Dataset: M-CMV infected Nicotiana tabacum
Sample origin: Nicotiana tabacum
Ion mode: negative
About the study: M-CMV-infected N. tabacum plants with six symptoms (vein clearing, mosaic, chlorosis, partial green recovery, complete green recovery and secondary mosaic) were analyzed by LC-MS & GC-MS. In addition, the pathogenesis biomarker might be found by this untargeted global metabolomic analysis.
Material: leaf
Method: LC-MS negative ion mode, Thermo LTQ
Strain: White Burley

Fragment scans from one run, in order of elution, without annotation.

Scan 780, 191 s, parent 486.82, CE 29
[225.07 ... 0.049 | 227.12 ... 0.040 | 241.97 ... 1.000 | 243.04 ... 0.124 | 244.06 ... 0.841]

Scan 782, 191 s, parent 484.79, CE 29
[224.88 ... 0.046 | 241.95 ... 1.000]

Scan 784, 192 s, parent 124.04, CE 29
[59.80 ... 0.042 | 61.68 ... 1.000 | 79.59 ... 0.672 | 80.87 ... 0.031 | 91.78 ... 0.031 | 92.84 ... 0.023 | 103.91 ... 0.054 | 104.97 ... 0.118 | 123.86 ... 0.497]

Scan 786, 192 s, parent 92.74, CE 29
[59.95 ... 0.001 | 71.94 ... 0.001 | 92.70 ... 1.000]

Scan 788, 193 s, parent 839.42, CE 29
[682.31 ... 0.043 | 747.37 ... 0.134 | 748.34 ... 0.051 | 779.44 ... 0.721 | 780.38 ... 0.258 | 789.45 ... 0.070 | 790.60 ... 0.039 | 807.44 ... 1.000 | 808.48 ... 0.347 | 821.37 ... 0.256 | 822.32 ... 0.086]

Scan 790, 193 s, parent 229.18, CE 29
[114.90 ... 0.027 | 115.98 ... 0.023 | 129.90 ... 0.671 | 130.82 ... 0.048 | 185.02 ... 1.000 | 186.01 ... 0.107 | 211.10 ... 0.025]

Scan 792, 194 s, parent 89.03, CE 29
[87.78 ... 0.074 | 88.71 ... 1.000]

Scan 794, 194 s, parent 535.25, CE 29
[435.27 ... 0.024 | 503.29 ... 1.000 | 504.35 ... 0.151 | 517.30 ... 0.071]

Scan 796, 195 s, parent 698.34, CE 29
[666.37 ... 1.000 | 667.38 ... 0.280]

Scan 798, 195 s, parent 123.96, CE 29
[61.70 ... 1.000 | 79.24 ... 0.309 | 79.85 ... 0.723 | 90.86 ... 0.022 | 91.88 ... 0.071 | 103.67 ... 0.054 | 104.94 ... 0.173 | 123.89 ... 0.527]

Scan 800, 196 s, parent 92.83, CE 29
[91.96 ... 0.152 | 92.74 ... 1.000]

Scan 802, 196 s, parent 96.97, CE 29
[52.71 ... 0.046 | 96.76 ... 1.000]

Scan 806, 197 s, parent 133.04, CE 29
[88.75 ... 0.014 | 100.88 ... 0.007 | 114.94 ... 0.058 | 132.88 ... 1.000]

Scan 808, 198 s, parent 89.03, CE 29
[88.71 ... 1.000]

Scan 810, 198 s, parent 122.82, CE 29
[58.83 ... 0.036 | 75.89 ... 0.011 | 77.76 ... 0.057 | 90.83 ... 0.019 | 92.90 ... 0.021 | 94.02 ... 0.024 | 103.60 ... 0.019 | 104.77 ... 0.041 | 122.75 ... 1.000]

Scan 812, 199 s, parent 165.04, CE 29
[73.84 ... 0.248 | 74.80 ... 0.243 | 86.90 ... 0.173 | 92.93 ... 0.413 | 99.84 ... 0.153 | 100.79 ... 0.489 | 101.78 ... 0.324 | 102.65 ... 0.178 | 118.82 ... 0.158 | 120.91 ... 0.622 | 132.92 ... 0.682 | 134.02 ... 0.219 | 135.03 ... 0.159 | 135.96 ... 0.453 | 136.88 ... 1.000 | 146.82 ... 0.805 | 148.87 ... 0.871 | 164.88 ... 0.566]

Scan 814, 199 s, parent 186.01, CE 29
[90.80 ... 0.168 | 91.88 ... 0.272 | 92.85 ... 0.165 | 116.95 ... 0.108 | 121.71 ... 0.140 | 122.92 ... 0.219 | 123.83 ... 0.322 | 124.96 ... 0.681 | 140.87 ... 0.515 | 145.88 ... 0.115 | 147.02 ... 0.366 | 147.88 ... 0.442 | 148.96 ... 0.133 | 154.84 ... 0.110 | 166.06 ... 0.351 | 166.98 ... 1.000 | 168.02 ... 0.478 | 186.02 ... 0.163]

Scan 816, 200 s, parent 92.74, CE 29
[59.99 ... 0.001 | 92.71 ... 1.000]

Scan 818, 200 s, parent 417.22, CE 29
[124.94 ... 0.116 | 172.97 ... 0.825 | 174.06 ... 0.039 | 186.98 ... 0.981 | 188.11 ... 0.068 | 243.14 ... 0.022 | 247.11 ... 1.000 | 248.15 ... 0.107 | 261.12 ... 0.994 | 262.14 ... 0.096 | 393.13 ... 0.026 | 399.49 ... 0.040 | 402.40 ... 0.041]

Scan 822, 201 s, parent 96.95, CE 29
[52.72 ... 0.034 | 96.85 ... 1.000]

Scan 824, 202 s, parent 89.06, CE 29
[74.92 ... 0.005 | 88.79 ... 1.000]

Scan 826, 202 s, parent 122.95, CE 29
[58.79 ... 0.019 | 59.68 ... 0.047 | 77.71 ... 0.029 | 90.51 ... 0.017 | 94.96 ... 0.008 | 96.90 ... 0.005 | 103.94 ... 0.050 | 104.82 ... 0.020 | 106.05 ... 0.005 | 120.85 ... 0.008 | 122.93 ... 1.000]

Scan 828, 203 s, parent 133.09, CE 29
[86.89 ... 0.006 | 88.96 ... 0.007 | 100.87 ... 0.014 | 114.80 ... 0.071 | 132.94 ... 1.000]

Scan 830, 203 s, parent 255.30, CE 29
[88.70 ... 0.087 | 124.66 ... 0.057 | 183.06 ... 0.116 | 209.48 ... 0.141 | 210.32 ... 0.186 | 211.16 ... 0.353 | 212.14 ... 0.062 | 224.89 ... 0.279 | 226.03 ... 0.090 | 227.43 ... 0.072 | 229.08 ... 0.094 | 233.12 ... 0.118 | 236.67 ... 0.367 | 237.34 ... 0.163 | 240.79 ... 0.152 | 243.30 ... 0.118 | 248.87 ... 0.185 | 255.28 ... 1.000]

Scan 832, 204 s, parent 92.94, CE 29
[60.97 ... 0.001 | 92.69 ... 1.000]

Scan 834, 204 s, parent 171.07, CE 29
[70.79 ... 0.023 | 124.85 ... 0.021 | 126.95 ... 1.000 | 128.03 ... 0.054 | 141.92 ... 0.024 | 152.85 ... 0.957 | 153.95 ... 0.205 | 170.97 ... 0.617]

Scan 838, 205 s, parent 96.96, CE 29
[52.76 ... 0.035 | 96.68 ... 1.000]

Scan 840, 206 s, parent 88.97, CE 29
[87.93 ... 0.104 | 88.76 ... 1.000]

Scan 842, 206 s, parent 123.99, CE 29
[59.90 ... 0.040 | 61.76 ... 1.000 | 79.15 ... 0.302 | 79.80 ... 0.533 | 90.82 ... 0.054 | 91.74 ... 0.027 | 92.92 ... 0.027 | 96.89 ... 0.047 | 103.75 ... 0.050 | 104.83 ... 0.077 | 123.88 ... 0.699]

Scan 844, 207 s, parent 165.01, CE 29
[73.78 ... 0.233 | 74.81 ... 0.207 | 92.83 ... 0.547 | 99.79 ... 0.167 | 100.92 ... 0.293 | 101.72 ... 0.193 | 102.82 ... 0.140 | 120.15 ... 0.175 | 120.98 ... 0.564 | 121.74 ... 0.138 | 132.95 ... 0.583 | 135.04 ... 0.142 | 136.02 ... 0.424 | 136.89 ... 0.785 | 146.97 ... 0.809 | 148.21 ... 0.224 | 148.81 ... 0.581 | 164.88 ... 1.000]
